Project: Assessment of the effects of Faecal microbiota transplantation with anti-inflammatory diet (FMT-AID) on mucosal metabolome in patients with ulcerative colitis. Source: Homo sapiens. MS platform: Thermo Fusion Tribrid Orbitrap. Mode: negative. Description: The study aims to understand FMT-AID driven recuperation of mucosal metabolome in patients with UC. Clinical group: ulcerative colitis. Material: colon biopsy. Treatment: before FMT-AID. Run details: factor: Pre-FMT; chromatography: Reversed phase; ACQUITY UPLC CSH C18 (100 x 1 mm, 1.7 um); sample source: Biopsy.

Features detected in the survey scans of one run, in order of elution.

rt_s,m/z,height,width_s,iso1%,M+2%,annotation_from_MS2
116,257.8193,1.6e5,35,-,-,
116,292.8711,1.5e5,12,-,-,
118,257.0781,3.4e5,12,11,-,C10H13N2O6-
118,96.9600,2.8e5,14,-,-,
118,279.0600,2.5e5,14,9,-,C10H12N2NaO6-
118,105.0192,1.4e5,51,-,-,C3H5O4-
120,151.0261,1.3e6,16,-,-,
120,160.0615,2.4e5,16,6,-,C6H10NO4-
122,196.0227,3.2e5,30,6,-,C6H7NNaO5-
125,151.0260,2.1e6,5,-,-,
127,115.0035,1.1e6,14,5,1,C4H3O4-
127,116.9284,9.9e5,51,-,-,
127,289.9369,3.9e5,34,7,-,
129,225.0170,1.8e5,12,-,-,
134,115.0035,1.2e6,21,5,1,C4H3O4-
134,117.0192,1.0e6,20,4,1,
136,151.0260,5.7e6,11,5,-,
136,116.9284,1.0e6,21,-,-,
136,280.0689,1.5e5,25,12,-,C10H10N5O5-
138,214.0218,1.7e5,14,5,-,C5H4N5O5-
138,219.0136,1.6e5,14,7,-,
141,91.0035,4.5e6,7,-,-,
141,89.0243,1.6e6,32,-,-,C3H5O3-
141,372.1050,2.4e5,34,14,-,C14H18N3O9-
146,91.0035,4.6e6,9,-,-,
146,180.0666,1.9e5,14,-,-,
146,360.1526,1.8e5,18,15,-,
148,248.0541,2.8e5,14,10,-,C10H11NNaO5-
148,171.0274,1.4e5,16,7,-,C5H8NaO5-
152,91.0035,4.5e6,5,-,-,
152,130.0508,8.0e5,20,5,1,C5H8NO3-
154,306.0581,1.4e6,23,11,2,
154,374.1206,2.5e5,12,15,-,C14H20N3O9-
154,359.0734,1.4e5,34,14,-,
154,360.9982,1.3e5,20,7,-,
155,289.0679,4.4e6,16,11,2,
155,243.0624,3.6e6,16,9,1,
155,279.0391,8.1e5,18,10,32,
155,302.0454,6.6e5,20,12,5,
155,311.0498,2.9e5,14,11,-,
159,91.0035,4.7e6,9,-,-,
162,116.9284,1.0e6,21,-,-,
164,91.0035,5.0e6,11,-,-,
164,105.0192,1.7e5,82,4,-,C3H5O4-
169,91.0035,4.7e6,9,-,-,
173,282.0845,2.8e5,30,12,-,Guanosine; C10H13N5O5 [M-H]-
175,91.0035,5.1e6,16,-,-,
175,103.0399,9.4e5,21,4,1,C4H7O3-
175,112.9855,8.0e5,57,-,-,
175,75.0086,8.0e5,80,-,-,
177,267.0737,1.7e6,28,11,1,
178,89.0242,1.7e6,16,-,-,C3H5O3-
178,335.0611,1.7e5,27,12,-,
184,96.9599,3.6e5,187,-,-,
185,112.9854,8.8e5,23,-,-,
189,89.0242,1.8e6,34,-,-,C3H5O3-
193,235.9262,5.0e5,99,-,-,
198,116.9284,1.1e6,16,-,-,
198,338.9889,3.6e5,174,-,-,C6H13O12P2-
198,207.9312,3.0e5,98,3,-,
200,91.0035,5.2e6,20,-,-,
201,404.1789,1.7e5,16,15,-,C15H26N5O8-
203,160.9354,2.9e5,224,-,-,
205,91.0035,5.1e6,7,-,-,
209,91.0035,5.5e6,14,-,-,
212,320.0625,1.4e6,51,12,2,C11H14NO10-
212,302.0519,4.3e5,51,12,2,C11H12NO9-
212,342.0444,2.4e5,46,14,2,C11H13NNaO10-
221,91.0035,5.3e6,12,-,-,
221,89.0242,1.8e6,25,-,-,
223,116.9284,1.1e6,30,-,-,
223,323.0287,2.3e5,64,11,-,
230,411.1887,1.7e5,28,-,-,C18H27N4O7-
232,362.0509,2.7e5,48,11,-,
233,112.9855,7.4e5,11,-,-,
235,335.0611,6.2e5,11,12,-,
237,267.0737,8.2e6,9,11,1,
237,282.0845,1.6e6,11,11,-,
237,330.0693,3.1e5,11,11,-,
237,535.1545,2.7e5,9,20,-,C20H23N8O10-
237,303.0504,2.3e5,9,10,31,
237,350.0720,1.5e5,11,11,-,
237,627.0862,1.5e5,9,20,-,
237,328.0900,1.4e5,11,11,-,C11H14N5O7-
239,131.0348,5.3e5,12,5,-,
240,350.1094,2.3e5,69,14,3,C13H20NO10-
244,91.0035,5.3e6,7,-,-,
244,89.0243,1.7e6,18,-,-,
244,116.9284,1.1e6,11,-,-,
246,429.1265,2.2e5,9,16,-,
248,283.0686,5.7e5,9,9,-,
249,91.0035,5.4e6,12,-,-,
249,587.1259,7.9e5,7,19,4,
249,251.0787,2.3e5,9,11,-,C10H11N4O4-
251,303.0836,2.2e5,9,13,-,C11H15N2O8-
251,257.0780,1.5e5,9,11,-,
253,571.1310,5.4e5,9,19,-,
256,365.1355,3.4e5,9,16,-,
258,116.9284,1.1e6,12,-,-,
260,245.1144,1.6e5,11,10,-,C10H17N2O5-
262,548.1038,9.2e5,11,20,4,
262,232.0592,3.4e5,12,11,-,C9H11NO2 [M-H+HCOONa]-
262,294.0298,3.2e5,16,12,-,
262,129.0192,2.7e5,11,6,-,
262,474.0733,2.6e5,11,22,-,
262,308.9943,1.6e5,20,11,-,
262,593.1470,1.5e5,9,32,-,
262,428.0678,1.3e5,11,11,-,
264,283.0686,8.9e5,11,11,-,
264,164.0716,8.5e5,11,9,-,
265,437.5826,2.3e5,9,32,-,
265,445.5800,1.9e5,11,30,-,
265,274.0934,1.5e5,9,13,-,C11H16NO7-
267,587.1260,1.5e6,11,19,4,
267,571.1310,1.0e6,7,20,4,
267,190.0179,3.8e5,28,-,-,C6H8NO4S-
269,253.0831,1.7e5,9,14,-,C11H13N2O5-
273,91.0035,5.4e6,9,-,-,
273,298.0699,2.8e5,71,11,-,C9H17NO8P-
274,112.9855,9.5e5,16,-,-,
276,651.0976,2.0e5,53,-,-,
280,89.0243,1.6e6,32,-,-,C3H5O3-
280,595.1424,1.3e5,11,21,-,
281,303.0600,1.5e5,14,13,-,C12H12N2NaO6-
283,281.0781,1.2e6,14,13,1,C12H13N2O6-
285,309.1094,3.3e5,9,15,-,Glutamyltyrosine; C14H18N2O6 [M-H]-
287,91.0035,5.4e6,18,-,-,
287,572.1151,2.1e5,27,21,4,C19H23N7O12P-
287,267.0737,1.4e5,9,9,-,C10H11N4O5-
290,454.2309,1.3e5,12,25,-,C20H32N5O7-
292,153.0192,1.8e5,9,-,-,
294,530.2735,1.4e5,11,24,-,
296,218.1034,1.6e6,9,10,1,
296,286.0910,1.3e5,9,-,-,
303,91.0035,5.5e6,18,-,-,
305,727.4001,1.8e5,11,38,-,C32H55N8O11-
306,112.9854,1.0e6,12,-,-,
308,415.2313,1.8e5,11,19,15,C17H31N6O6-
310,91.0035,5.3e6,7,-,-,
310,288.1567,1.3e5,16,14,-,C12H22N3O5-
312,583.2737,1.4e5,12,27,-,C25H39N6O10-
315,112.9855,1.1e6,25,-,-,
317,91.0035,5.5e6,18,-,-,
317,89.0243,1.5e6,39,-,-,C3H5O3-
317,117.0555,8.2e5,11,4,-,
317,382.1006,1.3e5,12,15,-,S-N6-succinyladenosine; C14H17N5O8 [M-H]-
321,145.0505,2.1e5,9,-,-,
322,203.0826,1.5e6,9,12,-,C11H11N2O2-
322,116.9284,1.1e6,46,-,-,
322,407.1726,2.6e5,9,-,-,C22H23N4O4-
322,333.0407,2.3e5,9,20,-,
324,271.0702,1.0e6,9,13,-,C12H12N2NaO4-
324,429.1545,2.4e5,9,-,-,C22H22N4NaO4-
324,339.0576,1.9e5,9,16,-,
328,277.0654,3.7e5,12,14,4,C13H13N2O3S-
328,186.0560,2.2e5,9,11,-,C11H8NO2-
328,245.1297,1.6e5,9,-,-,
329,227.1402,2.3e5,18,11,-,
331,732.2886,1.7e5,9,32,-,
333,181.0506,7.8e5,9,9,-,C9H9O4-
333,544.2263,2.4e5,11,25,-,C22H34N5O11-
335,116.9284,1.0e6,20,-,-,
338,91.0035,5.6e6,21,-,-,
338,190.0543,1.8e6,9,8,5,
338,258.0419,1.5e5,11,-,-,C8H13NNaO5S-
342,112.9855,1.1e6,16,-,-,
345,259.1301,1.5e5,9,-,-,C11H19N2O5-
347,91.0035,5.7e6,30,-,-,
347,89.0243,1.5e6,37,-,-,
349,204.0302,2.2e5,9,-,-,C10H6NO4-
351,160.0403,2.4e5,11,-,-,
354,416.2153,2.9e5,9,20,-,C17H30N5O7-
358,137.0243,2.6e5,9,7,-,C7H5O3-
360,259.1301,1.1e6,9,12,-,gamma-Glutamylleucine; C11H20N2O5 [M-H]-
360,402.1785,2.2e5,11,18,-,C19H24N5O5-
367,112.9855,1.1e6,28,-,-,
370,220.0649,1.4e5,11,6,-,C8H14NO4S-
372,146.9658,1.4e5,130,-,-,
376,178.0509,2.8e5,12,9,-,C9H8NO3-
376,392.1200,1.6e5,76,-,-,C15H22NO11-
379,91.0035,5.7e6,39,-,-,
379,293.1145,4.9e5,9,15,-,
381,169.9917,1.4e5,12,7,-,C6H4NO3S-
383,91.0035,5.6e6,12,-,-,
383,180.0302,3.5e5,69,9,-,C8H6NO4-
390,89.0243,1.5e6,32,-,-,
390,112.9855,1.2e6,27,-,-,
390,174.9560,1.0e6,411,-,-,
392,116.9284,1.0e6,23,-,-,
392,121.0293,5.5e5,14,7,-,
397,312.1567,7.0e5,9,15,-,C14H22N3O5-
397,758.8692,3.9e5,11,76,-,
401,650.7914,9.4e5,9,59,-,
402,818.8906,2.0e5,7,76,-,
404,188.0928,2.8e5,9,8,-,C8H14NO4-
406,194.0459,8.8e5,46,10,1,C9H8NO4-
406,376.1516,1.6e5,7,17,-,
406,159.0662,1.6e5,439,-,-,C7H11O4-
406,456.2466,1.5e5,11,22,-,C20H34N5O7-
408,91.0035,5.4e6,11,-,-,
409,112.9855,1.1e6,11,-,-,
411,221.9469,2.0e5,272,-,-,
411,413.2044,1.7e5,9,19,-,C18H29N4O7-
413,89.0243,1.3e6,11,-,-,
413,259.1301,5.1e5,11,13,-,
420,91.0035,5.9e6,20,-,-,
420,89.0243,1.4e6,9,-,-,
420,112.9855,1.1e6,14,-,-,
425,89.0243,1.3e6,11,-,-,
427,91.0035,5.5e6,11,-,-,
427,241.1195,6.2e5,9,12,-,C11H17N2O4-
427,179.0349,1.6e5,20,12,-,
429,165.0192,2.8e5,62,9,-,
431,112.9855,1.0e6,9,-,-,
431,318.0257,4.9e5,60,16,-,C14H8NO8-
431,586.2519,3.7e5,7,60,-,
431,265.1195,2.1e5,12,15,-,C13H17N2O4-
438,91.0035,5.6e6,9,0,-,
438,89.0243,1.3e6,30,-,-,
438,460.2415,5.3e5,9,19,3,C19H34N5O8-
438,131.0712,3.2e5,16,8,-,
440,696.3577,7.0e5,9,34,6,C31H50N7O11-
443,91.0035,5.6e6,18,0,-,
447,659.3625,2.0e5,9,34,-,
449,302.0308,7.9e5,41,16,1,C14H8NO7-
450,112.9855,1.0e6,27,-,-,
454,329.1244,2.5e5,9,17,-,C15H21O8-
454,525.2357,1.5e5,12,28,-,C27H33N4O7-
456,165.0556,5.0e5,11,9,-,C9H9O3-
461,674.3734,1.6e5,7,34,-,C29H52N7O11-
463,431.0985,1.5e5,7,22,-,
465,183.0662,2.9e5,9,11,-,C9H11O4-
465,247.0824,1.3e5,9,-,-,C10H15O7-
466,144.0453,1.6e5,9,-,-,
468,91.0035,5.2e6,9,-,-,
468,116.9284,1.0e6,7,-,-,
468,173.0818,2.2e5,11,8,-,C8H13O4-
470,202.1084,9.4e5,9,10,-,C9H16NO4-
470,449.2042,4.9e5,7,21,-,C21H29N4O7-
472,89.0242,1.2e6,16,-,-,C3H5O3-
473,91.0035,5.4e6,9,-,-,
473,116.9283,9.9e5,11,-,-,
475,910.4899,2.4e5,7,50,13,
479,91.0035,5.5e6,11,-,-,
479,815.9216,3.4e5,7,89,-,
479,609.1829,1.3e5,7,30,-,C28H33O15-
481,171.0662,4.8e5,20,8,-,C8H11O4-
481,236.0929,4.3e5,12,12,-,
484,89.0242,1.1e6,11,-,-,
486,112.9855,1.0e6,12,-,-,
489,343.1400,2.2e6,9,18,1,C16H23O8-
489,333.1112,1.8e5,9,14,30,
491,297.1345,2.1e5,11,16,-,C15H21O6-
495,91.0035,5.4e6,23,-,-,
498,193.0507,8.8e6,9,10,1,
498,261.0382,8.9e5,11,13,-,
498,323.0087,1.5e5,11,15,-,
504,187.0976,8.7e5,9,9,-,Azelaic acid; C9H16O4 [M-H]-
507,137.0243,3.8e5,30,8,-,C7H5O3-
507,359.1250,3.4e5,7,18,-,C18H19N2O6-
507,145.0869,1.3e5,11,8,-,
509,116.9284,9.1e5,7,-,-,
509,814.3848,1.7e5,11,39,10,
511,772.3376,2.6e5,23,35,10,
516,214.1449,1.5e5,7,-,-,C11H20NO3-
518,116.9283,9.8e5,32,-,-,
523,159.1026,1.6e5,7,-,-,C8H15O3-
527,163.0400,6.4e5,75,10,-,C9H7O3-
527,232.0594,1.5e5,114,-,-,
529,201.1132,2.1e5,9,10,-,
529,405.1921,1.8e5,7,-,-,Cortisone; C21H28O5 [M+HCOO]-
532,91.0035,4.9e6,11,-,-,
534,112.9854,1.3e6,7,-,-,
537,115.9205,8.1e5,32,-,-,
537,100.9334,7.8e5,139,-,-,
537,407.2077,2.4e5,7,-,-,Hydrocortisone; C21H30O5 [M+HCOO]-
537,228.1606,2.4e5,7,-,-,
537,367.0185,2.2e5,30,18,-,C15H8N2NaO8-
539,299.0312,8.0e6,32,15,1,C14H7N2O6-
541,91.0035,5.0e6,30,-,-,
541,130.9440,9.4e5,107,-,-,
545,112.9854,1.3e6,21,2,1,
545,100.9334,9.1e5,7,-,-,
546,251.0926,1.8e5,7,13,-,C13H15O5-
546,385.2233,1.5e5,7,-,-,
548,112.9855,1.3e6,18,2,1,
550,242.9436,2.5e5,237,-,-,
550,221.0820,2.4e5,11,14,-,
550,215.1289,1.7e5,9,-,-,
550,248.9606,1.6e5,53,-,-,
553,130.9440,1.2e6,16,-,-,
555,242.1763,4.7e6,7,14,-,C13H24NO3-
555,313.1195,5.5e5,9,16,2,C17H17N2O4-
555,251.1290,3.4e5,9,14,-,C14H19O4-
555,310.1638,3.2e5,7,-,-,
557,369.2283,1.3e6,11,21,2,TXB2; C20H34O6 [M-H]-
557,193.0870,9.6e5,7,12,-,
557,390.2498,5.2e5,5,19,-,
557,349.2022,2.2e5,11,22,-,
557,249.1133,2.1e5,9,17,-,
559,253.1446,3.5e5,7,13,-,C14H21O4-
559,383.2440,2.9e5,11,21,-,C21H35O6-
559,207.1027,2.8e5,9,13,-,
559,251.0926,2.3e5,9,13,-,
559,286.2025,1.6e5,7,-,-,
562,351.2179,9.1e6,7,22,2,C20H31O5-
562,660.1679,1.3e6,7,40,8,
562,387.1945,6.5e5,7,20,31,
562,329.2335,6.5e5,11,18,-,
562,414.2135,5.9e5,7,22,-,
562,419.2052,5.8e5,7,21,-,
562,333.2073,5.0e5,7,21,-,
562,353.1606,5.0e5,9,19,-,C18H25O7-
562,451.1430,3.4e5,7,-,-,
562,646.1888,2.6e5,7,39,-,
562,315.1967,2.1e5,7,20,6,
564,309.1707,2.7e5,9,17,-,C17H25O5-
566,353.2334,6.7e5,7,22,-,
566,513.2453,1.8e5,7,-,-,
566,229.1446,1.3e5,7,-,-,C12H21O4-
568,367.2128,8.7e5,9,22,-,C20H31O6-
569,420.2506,2.4e7,7,25,4,C22H34N3O5-
569,374.2450,3.2e6,7,23,2,C21H32N3O3-
569,112.9855,9.5e5,7,-,-,
569,410.2219,7.2e5,9,21,30,
569,187.1339,2.2e5,9,-,-,C10H19O3-
571,506.1963,6.1e5,11,28,4,
571,437.2405,4.9e5,9,22,3,
571,207.1391,1.5e5,9,-,-,
571,492.1809,1.4e5,11,27,-,
573,459.2025,6.9e5,7,27,-,
573,668.4287,1.4e5,5,-,-,
575,309.1709,1.8e6,9,17,1,C17H25O5-
575,239.1290,3.3e5,9,14,-,C13H19O4-
575,236.1055,1.8e5,5,-,-,
577,293.1761,4.9e6,9,18,1,
577,91.0035,4.3e6,32,-,-,
577,361.1633,2.6e5,9,20,-,
578,333.2073,2.1e6,9,21,2,
578,315.1966,2.8e5,7,22,-,C20H27O3-
578,320.2232,2.1e5,7,-,-,C19H30NO3-
578,401.1946,1.9e5,7,18,-,
580,243.1603,6.8e5,7,13,-,
580,215.1289,2.1e5,7,-,-,C11H19O4-
582,395.2440,4.6e6,9,24,3,C22H35O6-
582,379.2491,8.0e5,7,25,-,C22H35O5-
582,187.1339,6.3e5,7,11,-,C10H19O3-
582,431.2207,5.6e5,7,24,31,
582,441.2495,4.1e5,7,-,-,C23H37O8-
582,345.2283,2.9e5,5,-,-,C18H33O6-
582,393.2284,2.6e5,7,-,-,
582,449.1737,2.1e5,11,28,32,
582,458.2397,1.8e5,5,-,-,
584,568.3620,9.4e5,25,29,5,
584,459.2025,8.5e5,7,27,4,
584,270.2076,1.8e5,5,-,-,
584,263.1654,1.5e5,7,18,-,
584,231.1603,1.5e5,9,-,-,
585,194.0822,2.4e5,11,10,-,
587,435.2502,1.8e7,7,26,4,C23H35N2O6-
587,115.9205,1.2e6,14,-,-,
587,471.2268,8.9e5,7,24,29,C23H36ClN2O6-
587,351.2178,5.8e5,9,21,-,C20H31O5-
587,291.1604,2.8e5,9,19,-,C17H23O4-
587,503.2376,2.5e5,7,-,-,C24H36N2NaO8-
587,507.2717,1.9e5,9,28,-,
587,498.2457,1.8e5,5,-,-,
589,100.9334,1.1e6,46,-,-,
589,327.2330,1.1e6,21,24,2,
589,431.1844,5.4e5,7,19,-,
589,213.1496,1.4e5,9,-,-,C12H21O3-
589,249.1497,1.3e5,7,-,-,
591,464.3018,2.0e6,9,29,4,C26H42NO6-
591,433.2346,8.4e5,9,23,12,
593,390.2399,8.8e5,7,22,-,C21H32N3O4-
593,267.1140,4.6e5,9,19,-,C16H15N2O2-
594,333.2072,4.2e5,7,22,-,C20H29O4-
594,387.2865,1.8e5,7,-,-,C20H39N2O5-
596,480.3096,5.2e6,20,25,4,
596,335.2229,4.9e5,9,21,-,
596,371.2204,1.4e5,20,22,-,
598,303.2331,5.0e6,18,21,2,C20H32O2 [M-H]-
598,266.1035,1.7e6,9,15,-,
598,548.2971,2.6e5,21,25,4,
598,475.1976,1.7e5,7,-,-,
598,403.1583,1.5e5,20,16,-,
600,361.2385,1.7e5,12,20,-,C22H33O4-
601,112.9855,1.1e6,7,-,-,
601,215.1653,3.4e5,9,12,-,
601,311.2228,3.1e5,9,18,-,
601,328.7641,1.9e5,7,-,-,
601,330.7621,1.8e5,7,-,-,
605,279.1967,1.9e6,9,19,-,C17H27O3-
605,115.9205,1.4e6,7,-,-,
605,233.1548,1.0e6,9,17,-,
605,347.1841,2.0e5,7,-,-,C18H28NaO5-
605,239.1654,1.7e5,7,-,-,
605,277.1811,1.6e5,9,16,-,
605,453.3335,1.4e5,7,26,-,
609,277.1447,1.4e5,9,-,-,C16H21O4-
